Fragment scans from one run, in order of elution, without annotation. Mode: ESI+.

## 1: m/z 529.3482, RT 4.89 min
113.0933/296;121.1009/280;202.1025/290;217.2000/301;232.9595/344;275.1602/323;289.9182/339;299.1533/296;310.2254/301;334.8878/290;495.3274/285;501.8134/495;509.2732/403;529.3492/1000

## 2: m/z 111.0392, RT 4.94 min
85.0195/97;88.0224/1000;99.9399/97;100.9720/355;106.0359/1000

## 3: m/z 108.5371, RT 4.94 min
91.4895/395;96.0087/421;97.5134/428;98.5117/1000;101.7145/184

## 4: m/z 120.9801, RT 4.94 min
79.0145/725;88.0264/1000;98.0176/300;102.9694/663;103.0501/675;120.9806/538

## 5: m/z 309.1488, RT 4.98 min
102.0476/1000;139.0771/945;149.0638/959;180.9060/903;185.0984/722;202.8548/875;236.0768/973;239.1410/792;249.1422/806;268.1096/778;277.1157/917;290.1801/709;291.2566/792;292.2073/736

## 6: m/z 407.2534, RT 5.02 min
121.0374/216;140.0777/208;155.1053/220;176.1174/201;226.9457/235;230.1373/208;270.9948/208;274.2640/201;339.2639/367;368.9059/212;373.2523/235;389.2381/537;390.2379/355;407.2542/1000

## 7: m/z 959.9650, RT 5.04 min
125.0995/303;371.1505/333;417.2379/315;437.1100/310;449.1617/435;649.3549/322;699.2638/447;713.9752/310;772.0580/333;794.0023/322;825.9435/322;871.7582/423;873.0852/315;959.9642/1000

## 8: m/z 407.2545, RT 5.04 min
111.0393/216;121.0414/223;143.1054/210;149.0201/174;155.0720/190;202.9228/171;269.1033/207;351.2122/210;371.2883/213;383.1994/174;389.2422/426;390.2530/180;390.2831/223;407.2541/1000

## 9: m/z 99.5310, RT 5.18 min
79.0146/432;88.0262/192;88.5286/360;89.1207/152;90.5243/464;99.5336/1000

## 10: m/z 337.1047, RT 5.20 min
82.0670/336;90.9769/482;137.1335/533;191.1129/482;207.1356/328;209.0742/431;212.8914/285;249.1235/482;249.1831/489;257.0772/387;277.2085/299;293.2006/270;335.2736/263;337.1091/1000

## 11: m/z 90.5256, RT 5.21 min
79.0181/985;87.8360/250;88.0227/1000

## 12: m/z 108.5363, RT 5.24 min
97.0262/566;97.5124/513;98.0333/761;98.5109/1000;100.1090/239;102.5785/53

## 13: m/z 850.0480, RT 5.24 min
123.1131/158;247.9325/167;299.9376/155;391.9146/184;516.3587/155;517.1224/143;517.5791/140;527.2798/167;554.0923/143;583.9597/152;646.4809/196;804.8174/146;808.0087/1000;850.0526/222

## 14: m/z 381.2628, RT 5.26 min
97.1006/729;123.1153/757;188.1536/608;209.1115/595;215.0694/635;220.9543/1000;222.1823/703;229.9382/649;280.9078/797;291.2160/595;295.1644/973;297.1075/905;346.2453/797;379.2133/703

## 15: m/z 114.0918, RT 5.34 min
113.0257/195;113.3176/186;114.0616/260;114.0910/1000

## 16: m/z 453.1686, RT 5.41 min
109.0665/354;146.0984/403;202.1110/417;205.0097/438;209.1576/431;227.1525/417;249.1801/347;280.0723/382;286.2406/424;330.2332/438;411.2905/382;418.2296/361;430.1930/576;453.1710/1000

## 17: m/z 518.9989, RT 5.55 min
84.0855/771;97.0302/784;111.1169/757;140.0660/824;153.1005/960;155.0623/811;192.8814/730;227.9232/865;273.1690/717;287.2101/1000;452.8520/798;481.4337/852;483.2761/838;503.3335/743

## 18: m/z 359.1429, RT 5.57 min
91.0509/256;99.0794/354;136.9210/297;143.1104/277;163.0743/641;164.0743/277;183.1538/354;190.9565/472;201.1204/390;288.9276/302;323.1132/251;339.2935/246;341.1312/1000;359.1451/908

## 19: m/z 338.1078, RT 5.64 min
121.1053/205;127.1132/312;145.0837/249;147.0900/205;151.1048/210;169.1285/244;218.1092/341;259.2108/224;270.2493/166;301.2268/176;335.6852/215;336.2572/102;336.3119/190;338.1057/1000

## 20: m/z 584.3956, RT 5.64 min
139.1147/132;158.1169/135;164.9662/130;195.1519/130;252.2711/155;258.2355/166;266.1895/132;268.1716/161;279.2379/124;284.1883/1000;284.2295/187;285.1986/373;313.1842/168;433.2082/127

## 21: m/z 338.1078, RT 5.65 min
101.0580/140;122.1049/205;156.1110/222;163.1126/167;167.1436/140;188.8469/318;197.1006/184;222.1616/154;223.1346/212;235.1431/160;257.2333/212;283.2516/174;285.1518/167;338.1077/1000

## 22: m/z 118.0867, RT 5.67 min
104.1955/198;118.0859/1000

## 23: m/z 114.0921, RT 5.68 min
94.5051/107;114.0914/1000

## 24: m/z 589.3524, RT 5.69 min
122.9499/707;148.0898/578;155.0770/535;183.0972/526;197.0504/586;289.1456/922;290.1485/1000;293.2687/586;306.1739/543;312.1437/517;322.2729/500;365.1433/569;377.1839/543;528.3625/517

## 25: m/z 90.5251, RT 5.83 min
75.7049/95;79.0146/1000;80.5380/857;88.0225/857

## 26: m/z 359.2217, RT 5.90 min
111.0415/471;140.0542/286;141.1244/420;163.0714/1000;171.1354/370;173.0679/319;181.1255/647;217.1942/294;220.9279/302;245.1205/395;277.2484/462;282.2724/370;288.9005/336;357.1949/344

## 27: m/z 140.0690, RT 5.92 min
84.9610/1000;102.9690/555;116.9630/491;140.0706/800

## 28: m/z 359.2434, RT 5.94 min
125.1041/428;154.0958/340;163.0715/1000;171.1068/384;199.1265/705;217.1473/767;219.8979/346;235.8815/340;261.0801/365;262.1154/415;262.2538/415;325.2418/371;332.7089/327;343.2337/384

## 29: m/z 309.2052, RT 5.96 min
95.0799/528;161.0576/306;165.0939/621;193.1239/1000;194.1451/454;195.1269/491;235.1402/278;238.1217/380;291.1652/296;291.1924/333;293.1802/426

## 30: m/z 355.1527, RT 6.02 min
121.0988/256;142.9362/261;157.1012/284;165.0914/318;215.1337/403;309.1797/222;313.1780/250;314.1702/222;319.2169/307;320.2776/324;322.3408/159;331.2999/324;335.1672/250;355.1548/1000

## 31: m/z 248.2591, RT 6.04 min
98.9766/120;166.0968/1000;187.1517/860;208.1527/760;224.0325/700;244.8094/120

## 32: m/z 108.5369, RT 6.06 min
83.2818/357;83.5559/150;90.5282/607;91.0320/393;91.4992/379;97.0264/543;97.5138/1000;98.5124/572;99.5113/564

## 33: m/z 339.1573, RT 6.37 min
107.0887/206;142.9414/490;144.8324/63;189.0027/192;290.8871/213;319.2253/185;321.2459/136;337.1054/357;339.1584/1000

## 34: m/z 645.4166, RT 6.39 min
120.9581/219;312.2140/197;312.3264/187;317.1757/1000;318.1769/467;318.2635/254;319.1806/203;329.2080/200;335.1972/184;365.1243/184;437.3223/213;481.2153/273;593.8687/282;625.4677/244

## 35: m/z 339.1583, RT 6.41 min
142.9381/943;187.0293/187;227.1076/382;274.9264/512;277.9937/455;278.8893/333;294.9393/325;303.2971/545;306.2261/179;321.2425/366;322.1838/406;335.1901/439;337.0926/431;339.1569/1000

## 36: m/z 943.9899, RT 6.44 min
233.0719/466;236.1748/509;268.0968/483;339.1572/672;390.6763/466;487.2347/483;518.7425/509;591.2510/569;616.7917/466;635.4094/604;657.4655/474;666.9087/621;754.4735/483;943.9892/1000

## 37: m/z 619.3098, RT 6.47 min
165.0914/24;213.2252/22;243.1233/29;266.1117/25;343.1232/20;395.1880/21;427.1555/23;499.3605/116;500.3588/27;539.4117/27;539.5015/21;603.1625/21;617.7399/21;619.3101/1000

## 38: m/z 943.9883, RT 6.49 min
165.1220/356;397.2972/336;479.2899/431;483.3021/390;489.3167/329;532.2491/377;620.3019/322;662.1018/486;725.3667/322;754.3696/343;771.4235/315;773.2742/390;901.1381/315;943.9869/1000

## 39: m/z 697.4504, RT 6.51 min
133.0859/185;139.1077/117;177.1099/189;178.1254/146;291.1822/119;301.2785/158;335.1536/156;371.2426/163;436.3210/125;583.4368/202;600.4672/1000;601.4706/436;602.4739/142;619.4505/146

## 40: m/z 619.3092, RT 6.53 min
133.0853/134;171.1015/119;199.1096/144;253.1780/119;301.2888/117;345.3065/115;456.3654/136;499.3583/134;533.2493/132;539.4245/140;543.3499/117;585.3539/121;595.3617/127;619.3079/1000

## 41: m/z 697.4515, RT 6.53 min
112.1208/230;117.0885/220;133.0840/255;159.1008/220;177.1136/312;212.1380/255;213.2164/234;285.0747/262;303.2208/227;584.4476/255;600.4686/1000;601.4707/833;605.4103/273;697.4471/305

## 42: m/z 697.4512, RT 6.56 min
89.0569/311;124.9907/347;133.0843/736;141.0983/359;177.1107/371;235.1432/443;340.2203/347;583.4557/323;600.4684/1000;601.4717/730;617.1224/317;620.4157/359;680.4265/419;695.4426/401

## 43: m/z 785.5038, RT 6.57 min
87.0460/199;140.9496/247;213.2218/199;257.2685/199;301.2648/223;303.0547/203;449.3854/195;469.3669/211;577.1013/203;601.5038/199;688.5193/1000;688.6130/203;689.5209/530;693.4725/203

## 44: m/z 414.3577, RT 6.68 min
85.0251/526;89.0644/421;90.9750/438;235.1616/395;242.0799/526;249.0013/588;257.1920/430;271.1540/763;277.1524/404;295.1920/491;357.1911/386;397.2933/404;398.2845/579;414.3601/1000

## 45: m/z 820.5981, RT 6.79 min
133.0879/468;134.0916/432;161.1307/381;177.1167/489;191.1183/482;213.2222/719;219.1114/662;249.0513/439;259.0891/432;301.2715/425;379.2444/460;389.2274/446;634.8479/417;820.5942/1000

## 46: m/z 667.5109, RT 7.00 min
141.0912/56;184.0695/52;196.1667/58;276.2924/58;337.1039/57;339.2540/447;340.2533/237;340.9099/58;351.2510/1000;352.2552/175;363.2615/51;367.2240/59;658.4135/65;664.4849/76

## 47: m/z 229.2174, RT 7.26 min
89.0588/1000;121.1010/530;135.1342/500;137.1359/773;139.1101/969;149.1319/682;159.1359/606;163.9643/470;181.9745/470;212.0569/682

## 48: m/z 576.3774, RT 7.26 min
113.0954/110;133.0858/192;204.1055/99;227.1075/119;257.0549/110;302.0865/110;381.2448/105;395.2157/99;479.3892/172;479.4552/125;480.4001/127;484.9117/145;496.4155/1000;556.4630/109

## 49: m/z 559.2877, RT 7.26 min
89.0588/271;158.9755/275;193.1188/271;261.1154/251;261.1829/256;285.2795/213;343.7605/300;352.9059/324;356.1136/213;451.1950/237;453.3045/295;479.4001/348;542.4977/222;559.2823/1000

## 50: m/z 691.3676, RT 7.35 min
226.9518/115;262.1765/164;296.9055/134;308.9035/161;387.2809/131;571.4235/126;571.9313/115;589.4492/178;590.4100/126;600.3439/126;651.4441/128;653.4651/169;673.4545/115;691.3630/1000

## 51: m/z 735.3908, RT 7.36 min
161.0955/196;221.1436/172;252.8998/184;266.8840/160;393.2540/178;409.2370/178;448.4040/181;483.3589/160;615.4289/169;615.4597/211;616.4510/163;719.4359/157;728.8831/202;735.3967/1000

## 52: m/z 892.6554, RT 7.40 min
133.0843/285;133.1059/139;134.0871/151;135.1018/156;173.1306/125;189.0027/141;221.1317/130;242.0117/151;319.1116/137;327.1589/125;339.1467/122;563.1558/139;731.2678/130;892.6554/1000

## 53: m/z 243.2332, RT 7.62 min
100.0454/694;158.9780/819;193.0360/736;219.1940/639;226.7932/458;238.9108/1000

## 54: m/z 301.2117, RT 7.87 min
125.1285/88;168.1526/76;200.2388/66;211.1315/66;237.9621/67;239.2364/70;241.2793/99;255.2731/72;258.2521/82;282.8704/90;283.2851/81;299.1825/105;299.3355/73;301.2141/1000

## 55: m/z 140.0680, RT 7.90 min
96.0798/354;140.0679/1000

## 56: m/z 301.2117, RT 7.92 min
95.0838/546;108.9960/389;135.1157/537;138.1387/361;161.0904/194;189.1613/546;216.9160/315;232.8686/426;237.2146/278;240.2769/444;265.2531/417;276.8546/398;283.1815/417;301.2107/1000

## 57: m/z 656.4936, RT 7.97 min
90.0652/470;109.1039/402;123.0425/462;128.9554/386;185.0958/462;185.8945/485;193.1243/409;284.3199/409;377.2263/386;513.3547/409;641.4767/508;653.4968/424;654.4025/447;656.4962/1000

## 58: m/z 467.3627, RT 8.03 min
99.1110/507;124.0833/587;131.0693/406;137.1382/500;149.1319/457;221.1347/457;250.2543/413;340.1982/478;349.2332/558;407.3258/623;448.3997/449;449.3894/674;465.3434/768;467.3582/1000

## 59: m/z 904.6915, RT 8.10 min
115.1137/235;173.1588/252;181.0745/277;219.9920/277;287.7929/206;289.2353/210;543.2819/219;543.3171/219;544.2767/219;609.5157/210;720.4168/219;760.4417/223;761.3629/240;904.6884/1000

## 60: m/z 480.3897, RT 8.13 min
145.0502/518;171.1197/555;177.1160/418;213.1061/591;221.1435/673;224.9109/518;239.1442/591;276.0414/464;369.7235/555;426.3628/446;435.3756/446;436.3790/527;471.8247/500;480.3966/1000

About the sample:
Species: Homo sapiens
Instrument: maXis
Time: week 9
Clinical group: healthy
Treatment: personal products resumed
Method: C18 positive ESI, maXis Q-TOF
Material: skin swab, Face
Study: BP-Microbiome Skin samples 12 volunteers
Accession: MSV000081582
